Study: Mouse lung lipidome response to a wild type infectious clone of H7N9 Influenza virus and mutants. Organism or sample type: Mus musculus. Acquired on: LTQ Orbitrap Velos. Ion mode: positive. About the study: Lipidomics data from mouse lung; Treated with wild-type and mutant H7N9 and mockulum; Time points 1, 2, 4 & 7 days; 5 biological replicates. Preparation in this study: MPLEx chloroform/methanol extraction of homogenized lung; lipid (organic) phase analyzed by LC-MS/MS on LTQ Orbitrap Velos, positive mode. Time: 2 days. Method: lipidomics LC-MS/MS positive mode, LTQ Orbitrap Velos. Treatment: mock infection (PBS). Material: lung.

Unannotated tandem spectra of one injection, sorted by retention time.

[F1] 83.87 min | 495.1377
  259.0632[10000]
  383.1382[5117]
  439.2003[3713]
  327.0762[3123]
  217.0167[450]
  156.9594[216]
  109.1004[206]
  100.1115[205]
  95.0850[188]
  123.0411[165]
  114.9131[163]

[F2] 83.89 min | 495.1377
  259.0589[10000]
  439.2114[3037]
  477.4612[1061]
  259.8301[468]
  435.3196[398]
  476.4762[395]
  450.4366[241]
  459.5368[238]
  437.3106[191]
  383.1289[156]
  436.3743[155]
  421.3333[129]
  449.4409[122]
  417.4290[106]
  321.1170[105]
  478.4525[104]
  301.0948[103]

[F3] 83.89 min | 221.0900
  221.0866[10000]
  118.9831[3232]
  161.0297[2947]
  179.0402[829]
  104.9675[347]
  116.9674[233]
  132.9985[222]
  160.9257[198]
  102.9518[141]
  136.9935[78]
  90.9519[69]

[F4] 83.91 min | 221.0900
  203.0972[10000]
  161.0818[4858]
  179.0909[2361]
  175.1409[1680]
  165.0798[1316]
  163.0908[1107]
  137.0603[836]
  162.0524[649]
  177.1010[648]
  193.0694[606]
  133.0983[555]
  184.9978[452]
  112.9677[440]
  121.0497[364]
  111.1291[338]
  135.1184[313]
  123.1574[305]
  204.1697[293]
  186.0848[252]
  149.1895[249]
  151.0907[248]
  159.1489[242]

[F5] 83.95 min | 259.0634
  241.0699[10000]
  217.1559[7949]
  242.1020[5054]
  199.1666[3010]
  156.9789[2561]
  215.2275[2063]
  212.9627[1846]
  159.1312[1808]
  201.1326[1675]
  175.1044[1591]
  177.0942[1498]
  149.1504[1476]
  218.1341[1119]
  203.1836[1044]
  147.0574[1011]
  179.0964[1010]
  171.0505[876]
  211.0435[807]
  230.2874[733]
  216.2026[681]
  231.0979[629]
  242.8781[628]

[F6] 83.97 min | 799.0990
  781.6710[10000]
  739.6360[7851]
  780.7114[6728]
  740.8353[4775]
  739.0006[3552]
  605.0837[2275]
  711.7389[2129]
  184.1183[1930]
  755.5721[1837]
  525.6743[1465]
  725.6088[1317]
  711.1216[1233]
  699.6714[1155]
  411.0555[1116]
  767.5186[1047]
  429.0607[1002]
  615.3159[976]
  425.3589[961]
  782.8590[916]
  387.1703[857]
  637.2795[825]
  771.6000[823]

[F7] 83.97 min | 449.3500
  449.3554[10000]
  149.0221[863]
  150.0256[635]
  109.1006[556]
  95.0848[529]
  123.1160[441]
  389.2371[393]
  151.1468[343]
  97.1003[333]
  137.0944[298]
  174.9116[291]
  178.9185[285]
  181.0820[265]
  243.9000[254]
  93.0695[250]
  363.3100[249]
  366.7781[247]
  146.8740[246]
  308.0923[241]
  421.0412[238]
  106.1217[231]

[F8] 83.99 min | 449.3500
  291.1601[10000]
  431.4133[9946]
  141.1075[8838]
  290.1973[8491]
  142.1337[6636]
  289.1454[4438]
  309.2373[3093]
  85.0938[2996]
  389.3945[2854]
  308.1877[2469]
  99.0533[2045]
  143.1637[1373]
  432.4219[1098]
  361.3779[973]
  307.2272[961]
  433.1704[843]
  149.0502[834]
  387.3685[578]
  391.4620[554]
  375.2849[516]
  150.1138[515]
  390.8602[494]

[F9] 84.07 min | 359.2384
  341.2297[10000]
  299.1244[4099]
  342.2631[3168]
  271.1336[2500]
  122.9662[1682]
  313.3302[1327]
  285.1508[1285]
  317.2151[1204]
  324.3613[1195]
  255.1177[1060]
  301.1796[1045]
  283.0865[934]
  315.2257[903]
  179.1363[875]
  257.1476[790]
  303.2120[767]
  314.1872[656]
  211.0711[634]
  212.9390[613]
  229.0692[605]
  297.2136[567]
  113.1256[552]

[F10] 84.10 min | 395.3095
  377.2767[10000]
  335.2576[3381]
  359.3387[2362]
  378.2729[1549]
  333.2640[1036]
  123.1293[937]
  191.1794[890]
  307.2627[886]
  151.0858[837]
  337.2549[797]
  207.1445[789]
  193.1213[783]
  349.2467[769]
  251.2068[713]
  109.0384[680]
  165.1208[676]
  233.1416[670]
  293.2302[604]
  111.0903[604]
  179.1171[582]
  95.0690[579]
  338.1862[529]

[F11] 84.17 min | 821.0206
  450.9752[10000]
  184.0719[4092]
  353.0409[2324]
  540.8823[2089]
  100.1115[1993]
  366.8817[1525]
  348.8700[973]
  185.0753[781]
  374.8531[690]
  626.9839[637]
  584.9420[620]
  549.4811[608]
  123.0401[425]
  181.0824[354]
  566.1227[336]
  608.6272[328]
  186.0745[307]
  272.2395[303]
  623.2153[276]
  490.6765[261]
  127.0718[243]
  337.3162[236]

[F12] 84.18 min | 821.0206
  627.0283[10000]
  803.6775[1737]
  802.7131[1304]
  549.6503[1144]
  721.5543[557]
  628.2737[500]
  761.6436[498]
  762.6130[486]
  635.4131[398]
  763.5560[388]
  521.6011[341]
  547.6578[327]
  760.6276[320]
  661.6310[289]
  577.5383[246]
  732.6426[235]
  626.1293[232]
  705.3508[231]
  591.5012[222]
  575.6133[221]
  745.8572[219]
  645.7793[210]

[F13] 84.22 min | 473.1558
  195.0347[10000]
  237.0812[3987]
  103.0747[1647]
  116.9675[1627]
  417.2132[1383]
  361.1553[950]
  267.1181[776]
  296.9406[692]
  123.0409[646]
  255.1195[593]
  181.0823[485]
  209.0779[448]
  100.1111[354]
  95.0856[327]
  325.1615[324]
  341.1559[313]
  281.1356[290]
  217.0144[245]
  285.1355[234]
  417.4823[232]
  137.0571[228]
  185.9370[226]

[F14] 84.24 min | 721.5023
  184.0722[10000]
  123.0409[1729]
  100.1119[1382]
  567.5272[775]
  101.1151[755]
  253.1414[753]
  370.1380[717]
  325.7580[714]
  185.0760[695]
  505.5589[690]
  108.8844[639]
  125.9629[632]
  183.2333[628]
  201.2155[607]
  477.2659[601]
  209.2261[599]
  174.8121[535]

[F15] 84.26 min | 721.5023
  703.5548[10000]
  661.6224[8155]
  663.6202[2595]
  704.6605[2595]
  184.0941[2216]
  633.5024[2012]
  421.3682[1811]
  595.3524[1724]
  676.4443[1626]
  647.6177[1596]
  685.7505[1577]
  591.5485[1327]
  563.4623[1268]
  485.3904[1266]
  465.2750[1229]
  617.4456[1209]
  490.6651[1208]
  559.3989[1192]
  589.4387[1177]
  459.4387[1167]
  636.5800[1167]
  533.4449[1128]

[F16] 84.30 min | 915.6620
  469.4079[10000]
  897.9230[1276]
  855.7653[925]
  897.1866[799]
  857.0457[480]
  899.0364[450]
  769.8320[268]
  872.8440[241]
  830.5713[233]
  869.9998[232]
  841.7982[220]
  857.9280[210]
  852.7328[195]
  689.6725[177]
  483.3682[155]
  767.6656[146]
  501.1053[138]
  470.3779[136]
  616.7358[134]
  870.8964[131]
  729.6395[128]
  725.4122[126]

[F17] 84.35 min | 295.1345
  277.1594[10000]
  237.0426[9844]
  235.1020[1952]
  149.1139[1260]
  259.2054[1030]
  253.1832[908]
  137.0356[905]
  123.0669[887]
  249.2598[771]
  207.0864[770]
  221.0736[598]
  237.9644[523]
  267.2187[501]
  278.2448[458]
  263.1895[448]
  231.1700[439]
  236.1738[414]
  195.1324[414]
  179.0872[386]
  177.1304[376]
  239.1616[349]
  223.2554[337]

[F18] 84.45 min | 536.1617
  299.0602[10000]
  281.0497[8057]
  149.0440[5728]
  415.0345[4705]
  344.9744[2224]
  359.0264[1578]
  221.0829[1346]
  167.0545[1230]
  341.0159[1108]
  223.0621[1025]
  476.8678[732]
  417.8545[599]
  239.0934[576]
  326.9635[571]
  100.1116[500]
  225.0412[409]
  147.0649[405]
  355.0672[233]
  503.1063[195]
  320.9177[179]
  297.0809[174]
  358.8439[161]

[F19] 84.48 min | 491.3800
  473.3876[10000]
  431.3812[2705]
  392.2790[1555]
  403.3141[1445]
  435.2743[1355]
  474.5035[1230]
  391.2012[1126]
  433.4485[983]
  450.0603[932]
  455.2211[918]
  417.3665[891]
  432.8399[716]
  359.2704[701]
  482.9370[701]
  445.3723[577]
  447.4628[559]
  389.3611[530]
  195.1346[479]
  329.2928[461]
  482.0318[438]
  255.1742[437]
  415.4182[436]

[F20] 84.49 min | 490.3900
  100.1116[10000]
  195.0342[630]
  169.0831[379]
  404.4082[363]
  241.0874[351]
  138.0913[341]
  97.0650[335]
  478.5136[334]
  106.1316[323]
  426.9004[313]
  472.3173[293]

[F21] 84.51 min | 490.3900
  472.3105[10000]
  473.3170[7422]
  391.3516[6760]
  445.2474[3850]
  430.3339[3177]
  455.1952[2091]
  432.2668[1874]
  450.0558[1828]
  481.7070[1434]
  454.1466[1404]
  416.3238[1196]
  402.6781[1151]
  431.2588[1046]
  433.2190[964]
  396.2430[840]
  448.3192[783]
  427.2723[781]
  295.1595[767]
  405.2472[737]
  403.3862[678]
  290.2561[668]
  357.2617[622]

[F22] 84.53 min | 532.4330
  515.3678[10000]
  514.4118[5654]
  433.3774[3362]
  474.3243[1351]
  497.4128[1282]
  472.4201[1054]
  487.3318[854]
  431.1004[814]
  475.3199[805]
  473.3847[795]
  403.2487[671]
  458.3701[600]
  513.7787[579]
  469.2069[564]
  490.3185[546]
  432.3918[531]
  404.2549[512]
  296.2664[471]
  460.3799[439]
  496.1777[425]
  489.3937[403]
  447.1116[394]

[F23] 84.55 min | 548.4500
  530.5037[10000]
  531.4440[4773]
  449.3613[3189]
  488.3934[2793]
  490.3188[2715]
  418.4060[1914]
  512.4451[1690]
  513.4892[1661]
  475.5320[1639]
  305.2119[1503]
  390.3286[1289]
  489.4230[1262]
  460.5645[1078]
  491.1727[1058]
  448.4877[1017]
  463.4522[854]
  306.2299[842]
  539.7512[819]
  485.4243[818]
  417.3647[810]
  416.3795[809]
  432.4269[808]

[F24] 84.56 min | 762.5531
  100.1116[10000]
  184.0720[5322]
  551.3242[1342]
  607.3873[1127]
  495.2623[779]
  185.0758[240]
  663.4471[235]
  124.9993[114]
  186.0759[100]

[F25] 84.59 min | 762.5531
  663.4927[10000]
  184.0494[1213]
  607.4404[1179]
  744.5392[895]
  664.3883[304]
  745.6449[302]
  702.7000[233]
  577.6511[231]
  506.2802[153]
  632.5843[149]
  665.1394[148]
  677.5045[143]
  719.5386[127]
  507.1592[120]
  281.0745[109]
  588.6652[107]
  674.7177[104]
  699.7434[102]
  283.1119[101]

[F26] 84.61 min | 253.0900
  168.9831[10000]
  108.9261[4358]
  211.0297[2257]
  132.9622[1554]
  126.9365[1227]
  195.0352[549]
  116.9676[536]
  100.1117[483]
  179.0670[473]
  235.1663[464]
  150.9726[454]
  109.1008[358]
  217.1578[309]
  211.1519[273]
  195.0993[271]
  123.0796[232]
  149.1322[219]
  193.0015[214]
  235.1469[208]
  95.0851[202]
  193.1581[200]
  123.1166[189]

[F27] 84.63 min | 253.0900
  211.0028[10000]
  235.1484[5293]
  195.0559[1992]
  193.0048[1611]
  217.1206[1245]
  168.9272[1005]
  59.0529[980]
  207.1629[671]
  179.1252[590]
  123.0889[354]
  177.0822[348]
  197.1869[340]
  165.0707[270]
  137.0983[258]
  175.0898[245]
  151.1242[239]
  236.2511[236]
  225.2058[227]
  152.9610[217]
  135.1393[184]
  125.1319[166]
  189.2008[165]

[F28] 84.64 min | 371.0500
  195.0348[10000]
  116.9674[1494]
  329.0058[1138]
  310.9951[1041]
  268.9484[798]
  371.0526[528]
  355.0678[452]
  353.0417[439]
  285.0080[361]
  159.0139[238]
  192.8963[205]
  106.0857[197]
  118.9831[195]
  295.0005[160]
  161.0298[148]
  252.9534[144]
  237.0814[111]

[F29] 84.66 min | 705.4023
  259.0632[10000]
  184.0722[4902]
  469.3260[2625]
  181.0826[1632]
  255.1189[1312]
  453.2106[1295]
  327.0761[1257]
  123.0406[994]
  197.0759[728]
  137.0557[677]
  239.1232[648]
  227.0396[633]
  579.0994[602]
  325.1573[587]
  219.0572[578]
  377.2926[562]
  416.9409[545]
  547.4623[489]
  290.3226[465]

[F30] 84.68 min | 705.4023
  469.3871[10000]
  259.0456[6060]
  687.6234[1642]
  579.4711[1251]
  645.6354[679]
  686.8699[536]
  575.4304[450]
  617.4601[394]
  573.4169[363]
  688.6419[359]
  669.5594[349]
  184.0423[320]
  647.5690[276]
  564.6218[271]
  631.5561[268]
  443.3593[226]
  662.5700[207]
  501.5428[190]
  515.0738[185]
  559.4716[180]
  383.4218[167]
  369.2990[165]

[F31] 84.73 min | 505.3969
  487.3264[10000]
  488.2424[2739]
  447.1604[2400]
  496.8503[1802]
  445.3756[1680]
  469.4670[1085]
  417.3140[968]
  281.0819[901]
  403.3805[759]
  416.4804[546]
  251.1089[525]
  461.2988[498]
  431.4427[480]
  460.3342[467]
  471.3344[447]
  420.1828[387]
  389.2599[374]
  448.1731[367]
  375.3272[356]
  174.1227[352]
  345.2633[334]
  377.2511[329]

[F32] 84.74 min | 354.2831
  103.0522[10000]
  175.0184[7080]
  337.1954[3157]
  336.3779[784]
  335.2880[167]

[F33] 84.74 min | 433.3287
  98.9836[10000]
  149.0223[3442]
  210.9486[1733]
  208.9516[1229]
  320.9182[221]
  238.9990[193]
  212.9452[167]
  123.1166[155]
  109.1007[143]
  100.1109[139]
  167.0325[120]
  197.0766[104]
  100.9883[102]

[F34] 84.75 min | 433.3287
  275.1213[10000]
  289.0921[8589]
  141.0819[6772]
  320.9341[6538]
  127.0739[5508]
  322.9554[3940]
  293.1986[2812]
  307.2026[2681]
  148.9938[2136]
  415.4458[2096]
  99.1013[1588]
  416.3573[690]
  210.9673[592]
  318.9528[586]
  208.9937[493]
  373.2556[444]
  345.1474[439]
  375.2656[389]
  321.9507[369]
  239.0982[345]
  397.4344[269]
  389.1745[267]

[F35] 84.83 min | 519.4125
  501.4248[10000]
  459.2784[2961]
  461.2642[2690]
  502.3734[2048]
  445.2962[1289]
  387.2479[794]
  443.2214[772]
  483.5568[723]
  371.2525[704]
  255.1182[703]
  195.0601[667]
  431.3284[665]
  503.0922[653]
  473.3401[598]
  327.1962[594]
  283.3183[573]
  500.4184[551]
  313.2154[549]
  253.1148[541]
  419.3374[529]
  267.1220[523]
  484.4506[494]

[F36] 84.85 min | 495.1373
  259.0634[10000]
  439.2007[2698]
  383.1385[1326]
  327.0757[282]
  217.0171[164]
  109.1009[105]

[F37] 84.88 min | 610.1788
  355.0678[10000]
  285.0081[3123]
  221.0829[2717]
  299.0602[2104]
  149.0439[1710]
  281.0494[1440]
  239.0934[1241]
  400.9823[1093]
  283.2614[1080]
  415.0345[945]
  418.9930[611]
  266.9971[485]
  344.9750[454]
  167.0543[360]
  100.1116[299]
  225.0416[234]
  311.2919[225]
  489.0547[142]
  147.0652[131]
  268.9781[127]
  255.2301[113]
  373.0782[103]

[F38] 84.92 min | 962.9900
  945.9828[10000]
  944.7341[7947]
  905.0729[3509]
  927.7932[2647]
  902.6769[2339]
  912.4584[2143]
  660.7880[1545]
  425.2500[1517]
  820.9415[1365]
  829.4694[1315]
  879.7236[1313]
  649.7081[1273]
  875.9133[1193]
  926.6816[1188]
  733.2905[1184]
  684.3777[1181]
  787.6522[1175]
  874.8210[1154]
  877.8821[1110]
  712.7325[1092]
  467.3594[1090]
  717.6699[1078]

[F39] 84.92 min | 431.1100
  98.9837[10000]
  208.9518[4304]
  210.9489[1853]
  320.9174[837]
  361.0240[684]
  316.9241[444]
  318.9203[428]
  343.0138[334]
  227.0402[180]
  311.2953[147]
  360.0280[110]
  149.0441[107]
  100.1118[103]

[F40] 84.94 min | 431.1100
  320.9584[10000]
  318.9458[5327]
  237.1152[4644]
  413.3204[1774]
  343.0645[1187]
  208.9696[1078]
  210.9835[585]
  357.2740[434]
  321.9589[430]
  371.4077[401]
  370.7257[340]
  414.3251[340]
  341.1395[325]
  319.9386[312]
  373.3019[292]
  283.2820[248]
  375.3762[243]
  259.1187[225]
  99.0373[222]
  307.2721[209]
  195.1382[209]
  125.1149[197]

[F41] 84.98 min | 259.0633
  241.2328[10000]
  217.1667[7783]
  242.2159[4856]
  156.9187[4067]
  199.2089[2468]
  231.1434[2183]
  201.1605[1469]
  185.1299[1447]
  213.1690[1379]
  203.2310[1142]
  224.1929[1047]
  141.1820[955]
  175.1457[846]
  227.2614[788]
  244.2443[761]
  215.1443[739]
  189.2191[642]
  114.8855[589]
  198.1213[562]
  145.1283[552]
  223.2841[450]
  225.0237[424]

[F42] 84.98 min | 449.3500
  449.3553[10000]
  149.0221[1810]
  109.1005[1746]
  123.1157[1345]
  150.0264[1234]
  95.0854[884]
  135.1159[753]
  97.1007[706]
  123.0811[647]
  382.0435[632]
  137.1300[626]
  431.3503[585]
  424.9084[576]
  100.1110[558]
  433.2357[526]
  133.1018[474]

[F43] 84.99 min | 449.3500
  291.1140[10000]
  290.1388[9141]
  431.3587[9062]
  141.0803[7988]
  142.1103[5776]
  289.1718[4084]
  389.2713[3564]
  309.1547[3506]
  308.1744[2996]
  85.0780[2849]
  99.0978[2151]
  143.0438[2009]
  100.1374[1409]
  307.2398[1158]
  433.2229[1057]
  391.3536[1028]
  361.2693[921]
  413.4422[870]
  432.3806[743]
  335.1989[697]
  430.3073[648]
  421.3800[645]

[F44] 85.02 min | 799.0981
  781.8453[10000]
  739.7308[7320]
  780.8113[5243]
  740.6599[1887]
  429.2404[1820]
  755.7289[1647]
  738.6766[1605]
  741.7371[1395]
  669.6288[1364]
  605.1344[1336]
  737.8505[1146]
  710.7429[1121]
  586.6532[1106]
  699.8096[1073]
  683.3896[1071]
  765.5183[1056]
  609.4734[1021]
  724.6328[1014]
  459.3178[1013]
  617.2986[987]
  184.0948[956]
  754.8319[940]

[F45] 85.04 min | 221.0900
  221.0867[10000]
  118.9832[3376]
  161.0298[2917]
  179.0403[805]
  104.9676[314]
  116.9675[245]
  132.9987[225]
  160.9260[163]
  102.9520[135]
  136.9937[90]
  90.9519[74]

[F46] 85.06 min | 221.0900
  203.0931[10000]
  161.0412[4150]
  179.1097[3323]
  163.0177[3047]
  193.1659[1357]
  165.0982[1315]
  123.0702[1231]
  175.1585[752]
  177.1829[728]
  203.9655[594]
  137.1137[570]
  150.1460[552]
  185.1759[518]
  146.9625[460]
  149.0946[455]
  189.1106[443]
  125.0744[373]
  151.1359[351]
  135.1169[338]
  153.0525[336]
  180.0646[296]
  118.9633[291]

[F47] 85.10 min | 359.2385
  341.3555[10000]
  342.3005[5939]
  271.1256[3290]
  314.1887[2205]
  285.1675[2186]
  299.2239[2152]
  197.0490[2038]
  211.1661[1903]
  317.1617[1822]
  313.3263[1620]
  323.2731[1427]
  331.3519[1342]
  255.7417[1293]
  123.0524[1195]
  137.0844[1021]
  187.1604[974]
  259.0708[880]
  135.1416[788]
  179.1060[785]
  247.2190[724]
  300.0874[723]
  283.2013[680]

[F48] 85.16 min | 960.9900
  943.8914[10000]
  925.8634[4846]
  943.0273[4453]
  756.7450[2477]
  900.7804[2161]
  902.9739[1573]
  773.1051[1093]
  799.6204[1083]
  917.8453[1068]
  766.9525[962]
  872.9232[847]
  769.7750[836]
  924.8735[832]
  603.8687[806]
  887.6030[721]
  914.9153[701]
  798.6694[688]
  885.7478[685]
  425.3381[677]
  829.7087[642]
  558.4453[638]
  646.4385[615]

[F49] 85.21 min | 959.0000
  940.9961[10000]
  898.6569[5100]
  941.8590[4021]
  899.7731[2640]
  923.0819[2439]
  900.8636[2158]
  882.8030[1744]
  897.3824[1559]
  921.7711[1520]
  884.9326[1453]
  923.9628[1296]
  754.7917[1187]
  901.7428[1070]
  772.7313[1053]
  912.9036[1030]
  917.5946[1009]
  916.6564[830]
  854.2638[780]
  754.0256[706]
  657.5668[680]
  873.6569[671]
  700.7061[651]

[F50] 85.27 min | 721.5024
  184.0721[10000]
  100.1117[1431]
  185.0753[1364]
  306.7878[884]
  535.9225[710]
  679.8448[683]
  613.5087[678]
  202.1187[671]
  165.9765[669]
  671.5863[663]
  140.9171[660]
  126.0727[614]

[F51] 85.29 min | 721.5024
  703.6128[10000]
  661.5272[8039]
  702.9895[2877]
  704.4540[2781]
  623.5927[2151]
  485.3214[1887]
  575.4365[1833]
  591.1768[1776]
  664.5835[1765]
  517.5146[1709]
  685.7108[1639]
  659.5657[1602]
  663.5945[1526]
  589.6088[1429]
  687.2725[1429]
  559.3897[1366]
  533.3918[1314]
  527.4368[1310]
  531.4442[1283]
  535.4517[1271]
  387.2929[1103]
  600.8926[1095]

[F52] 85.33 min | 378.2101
  360.3653[10000]
  361.3483[9033]
  318.2993[3392]
  359.3477[2936]
  100.1043[2165]
  99.1136[1902]
  333.2841[1800]
  319.2672[1614]
  320.1610[1593]
  97.1240[1589]
  123.0159[1563]
  343.1764[1539]
  279.1871[1499]
  141.1263[1474]
  336.2915[1401]
  113.0737[1295]
  290.2666[1171]
  154.9138[1025]
  111.0822[994]
  316.3465[969]
  115.0887[855]
  157.1053[855]

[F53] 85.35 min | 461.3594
  149.0223[10000]
  255.1181[1160]
  100.1117[933]
  387.1690[826]
  269.1345[591]
  329.1531[564]
  389.2515[451]
  181.0819[446]
  195.0973[422]
  260.0000[297]
  123.0414[292]
  305.2985[285]
  192.1932[284]
  458.2339[280]
  167.0314[274]
  282.1568[267]
  337.6520[256]
  170.0800[254]
  168.1643[235]

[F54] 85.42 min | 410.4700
  216.9236[10000]
  392.2740[9012]
  393.2132[6751]
  350.2889[2923]
  351.2562[1402]
  369.1703[1243]
  375.2955[1039]
  311.2009[980]
  352.2127[966]
  368.1570[958]
  323.1916[850]
  374.3568[807]
  365.3064[766]
  353.2220[759]
  337.2823[705]
  349.2497[690]
  223.1272[612]
  309.1187[581]
  322.1347[559]
  280.1390[541]
  325.0057[505]

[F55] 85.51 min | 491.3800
  473.3941[10000]
  431.2905[2522]
  433.3095[1558]
  403.3713[1399]
  474.3809[1294]
  435.1042[971]
  391.2743[925]
  450.1115[923]
  455.3424[916]
  389.3516[720]
  392.4476[671]
  417.4149[645]
  359.2588[620]
  482.6911[609]
  195.1192[515]
  447.4821[498]
  445.3877[479]
  255.1902[477]
  463.4366[467]
  269.1385[464]
  446.4281[460]
  319.2889[454]

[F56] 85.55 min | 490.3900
  472.5278[10000]
  391.3122[7351]
  473.3535[6472]
  445.3620[3732]
  455.3509[3330]
  449.9636[2140]
  432.3261[1741]
  481.4390[1717]
  403.2639[1691]
  430.4447[1612]
  405.3506[1523]
  447.4337[974]
  426.9516[893]
  342.2419[880]
  357.3215[808]
  402.3758[800]
  169.2123[773]
  431.3266[747]
  454.2271[746]
  371.2963[735]
  355.2283[727]
  444.3684[707]

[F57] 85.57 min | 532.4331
  515.4151[10000]
  514.5297[7271]
  433.4444[2905]
  472.4452[1486]
  474.4630[735]
  513.8475[664]
  445.4375[639]
  431.2557[633]
  487.2904[613]
  475.4472[609]
  469.3546[565]
  444.4143[538]
  400.3371[467]
  447.3217[443]
  473.3631[436]
  497.4040[411]
  516.3514[408]
  403.3759[399]
  296.3555[363]
  277.3015[355]
  375.2995[342]
  319.2977[329]

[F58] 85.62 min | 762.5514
  100.1116[10000]
  184.0721[5830]
  551.3247[1307]
  607.3871[964]
  495.2626[792]
  663.4512[269]
  185.0757[263]

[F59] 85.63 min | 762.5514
  663.5304[10000]
  184.0291[1132]
  607.5005[756]
  664.3792[659]
  662.8706[538]
  744.6915[494]
  702.5645[396]
  743.8793[348]
  745.6010[315]
  704.8215[169]
  506.4064[165]
  281.2961[126]
  577.6918[117]
  507.2186[113]
  283.2130[111]
  717.8284[106]
  677.4062[101]

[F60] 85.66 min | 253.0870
  211.0240[10000]
  235.1716[6162]
  195.0970[2095]
  193.0251[1305]
  217.1443[1156]
  168.9950[984]
  59.0857[826]
  207.2283[612]
  179.0812[551]
  197.1273[446]
  123.1086[385]
  137.0883[348]
  177.1677[338]
  225.2574[261]
  165.2118[253]
  236.2264[233]
  151.1862[233]
  181.1156[211]
  149.1341[209]
  127.0860[190]
  209.2446[187]
  111.0765[184]
